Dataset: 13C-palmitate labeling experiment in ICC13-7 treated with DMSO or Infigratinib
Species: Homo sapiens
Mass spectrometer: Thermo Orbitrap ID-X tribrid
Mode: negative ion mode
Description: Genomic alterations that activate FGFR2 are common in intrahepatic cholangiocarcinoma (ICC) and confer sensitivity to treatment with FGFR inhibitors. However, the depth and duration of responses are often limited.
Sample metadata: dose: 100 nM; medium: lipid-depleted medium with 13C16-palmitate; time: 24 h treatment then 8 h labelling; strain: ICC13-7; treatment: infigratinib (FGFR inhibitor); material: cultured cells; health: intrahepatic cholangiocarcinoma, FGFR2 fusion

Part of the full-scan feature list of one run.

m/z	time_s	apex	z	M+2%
420.877	1264	1.3e5	-	-
156.955	1264	9.7e4	-	-
162.960	1265	9.1e5	-	-
100.985	1265	7.6e5	-	-
144.975	1265	5.3e5	-	-
166.958	1265	5.0e5	-	-
165.974	1265	2.4e5	1	-
138.942	1265	1.2e5	-	-
184.968	1266	9.7e5	-	-
386.873	1266	1.1e5	-	-
166.957	1267	1.5e6	-	-
144.975	1267	1.3e6	-	-
188.939	1267	1.1e6	-	-
175.043	1267	1.6e5	-	-
94.981	1268	1.7e6	-	-
100.002	1268	6.0e5	-	-
138.942	1268	2.5e5	-	-
161.976	1268	2.5e5	-	-
105.000	1268	1.2e5	-	-
162.960	1269	9.5e5	1	-
160.949	1269	3.3e5	-	-
96.988	1271	2.1e5	-	-
590.814	1271	1.1e5	-	-
165.973	1271	4.9e5	-	-
143.991	1271	2.4e5	-	-
134.973	1271	1.6e5	-	-
100.002	1273	6.1e5	-	-
161.976	1273	2.9e5	-	-
183.984	1273	1.8e5	-	-
162.960	1274	9.8e5	-	-
188.940	1274	5.5e5	-	-
165.974	1274	2.8e5	-	-
311.930	1275	6.5e5	-	-
116.960	1275	1.5e5	-	-
390.379	1275	8.3e4	-	-
144.975	1276	1.4e6	-	-
165.973	1276	4.7e5	-	-
184.968	1277	9.4e5	-	-
143.991	1277	2.3e5	-	-
356.399	1277	1.3e5	-	-
495.841	1277	9.9e4	-	-
156.955	1277	8.4e4	-	-
162.960	1278	1.0e6	-	-
188.939	1278	4.6e5	1	-
100.002	1278	1.4e5	1	-
314.900	1280	2.6e5	-	-
105.000	1280	1.5e5	-	-
250.940	1280	1.3e5	-	-
162.960	1281	1.3e6	-	-
165.973	1281	5.3e5	-	-
409.886	1282	1.0e5	-	-
368.884	1282	1.0e5	-	-
165.974	1283	2.8e5	-	-
184.968	1284	1.0e6	-	-
268.924	1284	5.2e5	-	-
140.978	1284	3.4e5	-	-
632.792	1284	1.1e5	-	-
162.960	1285	1.3e6	1	-
100.002	1285	7.0e5	-	-
165.973	1285	5.3e5	1	-
134.973	1285	1.8e5	-	-
143.991	1285	8.3e4	-	-
161.976	1287	3.7e5	-	-
367.895	1287	1.5e5	-	-
355.920	1287	1.2e5	-	-
156.955	1287	9.5e4	-	-
296.908	1287	8.6e4	-	-
162.960	1287	1.0e6	1	-
166.958	1287	5.5e5	1	-
165.974	1287	2.9e5	1	-
100.002	1287	1.5e5	-	-
440.860	1289	1.1e6	-	-
100.002	1289	5.8e5	-	-
377.902	1289	4.1e5	-	-
483.866	1289	1.9e5	-	-
515.850	1289	1.4e5	-	-
665.778	1289	1.3e5	-	-
364.879	1289	1.3e5	-	-
621.815	1289	1.2e5	-	-
295.907	1289	1.2e5	-	-
300.906	1289	8.6e4	-	-
144.975	1290	1.5e6	1	4
188.939	1290	1.3e6	-	-
165.973	1290	6.1e5	-	-
140.978	1290	3.2e5	-	-
143.991	1290	3.1e5	1	-
271.938	1291	1.1e6	1	-
348.387	1291	2.7e5	-	-
356.399	1291	1.9e5	-	-
401.370	1291	1.8e5	-	-
336.403	1291	1.5e5	-	-
353.889	1291	1.3e5	-	-
537.832	1291	1.1e5	-	-
162.960	1292	1.0e6	1	-
100.002	1293	7.8e5	1	-
417.894	1293	2.5e5	-	-
368.384	1293	1.7e5	-	-
389.385	1293	1.6e5	-	-
80.012	1293	1.0e5	-	-
654.787	1293	8.3e4	-	-
139.994	1293	8.3e4	-	-
156.955	1293	8.1e4	-	-
165.973	1294	5.8e5	-	-
134.973	1294	1.7e5	-	-
205.966	1296	1.0e6	1	-
140.978	1296	3.4e5	-	-
546.824	1296	3.2e5	-	-
401.871	1296	1.7e5	-	-
526.841	1296	1.5e5	-	-
590.814	1296	1.3e5	-	-
188.940	1297	4.0e5	-	-
184.968	1298	9.7e5	-	-
612.796	1298	8.7e5	-	-
484.850	1298	5.2e5	-	-
356.904	1298	4.5e5	-	-
377.902	1298	4.0e5	-	-
162.961	1298	3.1e5	-	-
183.984	1298	2.0e5	-	-
311.897	1298	1.8e5	-	-
462.868	1298	1.6e5	-	-
515.850	1298	1.5e5	-	-
453.850	1298	1.4e5	-	-
368.884	1298	1.2e5	-	-
930.688	1298	9.6e4	-	-
610.823	1298	9.1e4	-	-
134.973	1299	1.5e5	-	-
143.991	1299	8.9e4	1	-
311.930	1300	7.3e5	-	-
165.973	1300	5.4e5	-	-
824.724	1300	3.7e5	-	-
325.904	1300	2.8e5	-	-
559.814	1300	2.1e5	-	-
420.877	1300	2.1e5	-	-
568.832	1300	1.4e5	-	-
295.405	1300	1.2e5	-	-
495.841	1300	9.5e4	-	-
162.960	1301	1.0e6	1	7
506.832	1303	1.0e6	1	-
389.877	1303	6.5e5	-	-
212.075	1303	5.4e5	-	-
390.379	1303	8.1e4	-	-
100.002	1303	7.0e5	1	-
165.973	1303	5.8e5	1	1
143.991	1303	2.9e5	1	-
134.973	1303	1.4e5	-	-
76.970	1305	6.2e5	-	-
161.976	1305	2.8e5	1	-
96.988	1305	1.9e5	-	-
579.810	1305	1.3e5	-	-
156.955	1305	8.6e4	-	-
162.960	1306	9.9e5	1	-
166.958	1306	4.2e5	-	-
165.974	1306	2.7e5	1	3
94.981	1307	1.6e6	-	-
295.907	1307	1.4e5	-	-
409.886	1307	9.2e4	-	-
165.973	1308	6.2e5	-	-
140.978	1309	3.3e5	-	-
143.991	1309	2.1e5	1	-
245.958	1309	9.9e4	-	-
162.960	1310	9.6e5	-	-
184.968	1312	1.0e6	-	-
100.002	1312	7.1e5	1	1
378.886	1312	6.0e5	-	-
718.760	1312	1.8e5	-	-
473.859	1312	1.7e5	-	-
451.877	1312	9.7e4	-	-
504.859	1312	8.5e4	-	-
526.828	1312	8.2e4	-	-
165.973	1313	5.7e5	-	-
134.973	1313	2.0e5	-	-
143.991	1313	2.0e5	-	-
268.924	1314	5.4e5	-	-
431.868	1314	3.5e5	-	-
140.978	1314	2.8e5	-	-
162.960	1315	9.8e5	-	-
272.922	1316	1.0e6	-	-
440.886	1316	2.5e5	-	-
161.976	1316	2.5e5	-	-
342.897	1316	8.9e4	-	-
144.975	1317	1.7e6	-	-
134.973	1317	1.5e5	-	-
175.043	1317	1.3e5	-	-
156.955	1317	1.0e5	-	-
100.002	1319	5.6e5	1	-
368.384	1319	1.5e5	-	-
230.936	1319	1.2e5	-	-
685.774	1319	9.7e4	-	-
402.872	1319	8.5e4	-	-
116.960	1319	8.2e4	-	-
144.976	1319	3.7e5	-	-
205.966	1321	8.8e5	-	-
100.002	1321	5.3e5	1	-
165.973	1321	5.1e5	-	-
162.961	1321	2.8e5	1	-
314.900	1321	2.5e5	-	-
156.955	1321	1.0e5	-	-
190.944	1321	1.0e5	-	-
162.960	1322	1.5e6	-	-
165.973	1322	4.6e5	-	-
100.002	1322	2.9e5	-	-
143.991	1322	1.6e5	-	-
134.973	1322	1.1e5	-	-
140.978	1323	2.7e5	-	-
175.043	1323	1.2e5	1	8
138.941	1323	8.2e4	-	-
400.876	1323	8.2e4	-	-
356.904	1326	5.0e5	1	-
473.859	1326	2.0e5	-	-
134.973	1326	1.8e5	-	-
165.973	1326	5.3e5	1	-
160.949	1326	1.5e5	-	-
184.968	1328	9.3e5	-	-
100.002	1328	4.5e5	-	-
183.984	1328	1.7e5	-	-
144.975	1329	3.8e5	-	-
188.939	1329	3.3e5	-	-
312.914	1330	2.9e5	-	-
143.991	1330	9.3e4	-	-
100.002	1331	5.0e5	-	-
165.973	1331	4.3e5	-	-
116.960	1331	2.0e5	-	-
138.942	1331	1.5e5	-	-
175.043	1331	1.5e5	-	-
156.955	1331	1.0e5	-	-
367.895	1332	1.6e5	-	-
143.991	1332	8.5e4	-	-
428.864	1332	8.4e4	-	-
162.960	1333	9.2e5	-	-
100.002	1335	4.3e5	1	-
140.978	1335	2.8e5	-	-
325.904	1335	1.9e5	-	-
175.043	1335	1.4e5	-	-
397.864	1335	1.3e5	-	-
439.855	1335	9.3e4	-	-
188.939	1336	7.9e5	-	-
134.973	1336	1.8e5	-	-
204.913	1337	1.2e6	-	-
165.973	1337	3.7e5	-	-
134.973	1338	8.4e4	-	-
116.960	1339	3.0e5	-	-
166.957	1340	6.9e5	-	-
144.976	1340	6.4e5	-	-
100.002	1340	1.1e5	-	-
244.906	1342	1.3e6	-	-
355.873	1342	7.7e5	1	-
160.949	1342	3.8e5	1	20
138.942	1342	3.0e5	-	-
628.770	1342	1.7e5	-	-
372.878	1342	1.5e5	-	-
344.882	1342	9.0e4	-	-
162.960	1343	1.0e6	-	-
116.960	1343	1.8e5	-	-
138.942	1343	1.5e5	-	-
160.950	1343	1.1e5	-	-
116.960	1344	4.4e5	-	-
408.855	1344	3.9e5	-	-
138.942	1344	3.2e5	1	3
375.869	1344	3.1e5	-	-
100.002	1344	2.9e5	-	-
156.955	1344	1.4e5	-	-
250.940	1344	1.1e5	-	-
160.949	1345	5.0e5	1	6
165.973	1345	2.9e5	-	-
116.960	1345	2.0e5	-	-
134.973	1345	1.9e5	-	-
162.960	1347	9.0e5	-	-
116.960	1347	5.9e5	-	-
100.986	1347	5.7e5	1	10
138.941	1347	5.5e5	1	5
144.976	1347	3.9e5	1	-
416.842	1349	9.1e5	1	-
178.934	1349	3.5e5	-	-
456.834	1349	2.6e5	1	9
522.806	1349	2.3e5	-	-
394.860	1349	1.5e5	-	-
134.973	1349	1.4e5	-	-
397.864	1349	1.3e5	-	-
302.891	1349	1.1e5	-	-
72.970	1349	9.8e4	-	-
116.960	1351	8.7e5	-	-
138.942	1351	8.2e5	-	-
182.931	1351	7.0e5	-	-
160.949	1351	6.5e5	1	5
140.978	1351	2.5e5	-	-
260.880	1351	2.4e5	-	-
363.860	1351	2.2e5	1	-
500.824	1351	2.1e5	-	-
166.959	1351	2.1e5	-	-
562.798	1351	1.1e5	-	-
310.878	1354	1.3e6	1	-
116.960	1354	9.5e5	-	-
350.870	1354	6.6e5	1	9
134.973	1354	1.5e5	-	-
105.000	1354	1.2e5	-	-
456.860	1354	8.7e4	-	-
116.960	1356	1.2e6	-	-
138.941	1356	9.7e5	-	-
288.896	1356	4.7e5	1	8
372.878	1356	2.2e5	-	-
166.959	1356	1.5e5	-	-
246.904	1356	1.3e5	-	-
538.780	1356	1.1e5	-	-
371.847	1356	9.2e4	1	-
424.829	1356	8.8e4	1	-
122.967	1357	1.3e6	1	-
160.949	1357	9.4e5	1	2
116.960	1357	3.1e5	-	-
138.941	1357	2.9e5	-	-
144.976	1357	1.5e5	-	-
116.960	1359	1.4e6	-	-
182.931	1359	1.2e6	1	-
138.942	1359	1.0e6	-	-
140.978	1359	1.7e5	-	-
516.798	1359	1.3e5	-	-
162.960	1359	4.4e5	1	7
116.960	1361	1.5e6	-	-
138.941	1361	1.2e6	1	7
432.816	1361	2.9e5	1	14
206.911	1361	2.4e5	-	-
175.043	1361	2.3e5	-	-
366.844	1361	2.0e5	-	-
100.002	1361	1.1e5	1	-
266.914	1361	1.1e5	-	-
118.958	1361	9.7e4	-	-
160.949	1362	1.1e6	-	-
178.934	1362	5.5e5	-	-
138.942	1364	1.3e6	1	1
182.931	1364	1.2e6	-	-
105.000	1364	1.4e5	-	-
472.808	1364	8.6e4	-	-
116.960	1364	4.1e5	1	-
138.942	1364	3.4e5	1	3
144.975	1366	1.6e6	-	-
138.942	1366	1.1e6	1	7
220.887	1366	1.1e6	-	-
160.949	1366	9.9e5	-	-
212.075	1366	6.6e5	-	-
326.851	1366	3.9e5	-	-
304.870	1366	2.2e5	1	15
72.970	1366	2.0e5	-	-
388.852	1366	1.2e5	-	-
122.967	1367	1.6e6	1	-
160.949	1367	5.6e5	1	2
100.986	1367	5.4e5	-	-
144.975	1367	4.0e5	-	-
166.958	1367	3.3e5	-	-
144.975	1369	1.4e6	-	-
138.941	1369	1.1e6	-	-
160.949	1369	9.6e5	1	1
260.880	1369	5.2e5	-	-
175.043	1369	2.5e5	-	-
154.915	1369	1.1e5	-	-
90.971	1369	9.1e4	-	-
448.790	1369	8.8e4	-	-
138.941	1369	3.4e5	-	-
138.941	1371	1.1e6	-	-
122.968	1371	1.1e6	1	-
160.949	1371	9.4e5	1	1
122.967	1372	7.6e5	1	-
144.975	1374	1.3e6	-	-
166.957	1374	1.3e6	-	-
138.941	1374	1.2e6	-	-
220.887	1374	1.1e6	1	14
160.949	1374	9.8e5	1	1
178.934	1374	4.4e5	-	-
72.970	1374	2.6e5	-	-
198.905	1374	2.2e5	1	16
342.825	1374	1.0e5	-	-
156.943	1374	8.2e4	-	-
122.967	1375	7.5e5	-	-
160.950	1375	4.1e5	1	3
154.915	1375	1.1e5	-	-
94.981	1376	1.6e6	-	-
162.960	1376	1.1e6	-	-
160.949	1376	8.7e5	1	1
212.075	1376	7.2e5	-	-
76.970	1376	6.5e5	-	-
78.959	1376	1.3e5	-	-
90.971	1376	1.1e5	-	-
236.861	1376	1.0e5	-	-
122.967	1377	1.0e6	-	-
138.941	1377	1.0e6	-	-
116.960	1379	1.7e6	-	-
182.931	1379	9.7e5	-	-
154.915	1379	1.0e5	-	-
116.960	1380	6.3e5	-	-
160.950	1380	4.2e5	-	-
162.960	1380	1.7e5	-	-
144.975	1380	1.6e5	-	-
178.934	1381	2.9e5	-	-
116.960	1382	1.7e6	-	-
175.043	1382	3.2e5	1	1
162.960	1384	1.4e6	-	-
166.957	1384	1.1e6	-	-
144.975	1384	1.0e6	-	-
122.968	1384	9.3e5	-	-
182.931	1384	8.8e5	-	-
138.941	1384	8.2e5	-	-
400.868	1384	1.1e5	-	-
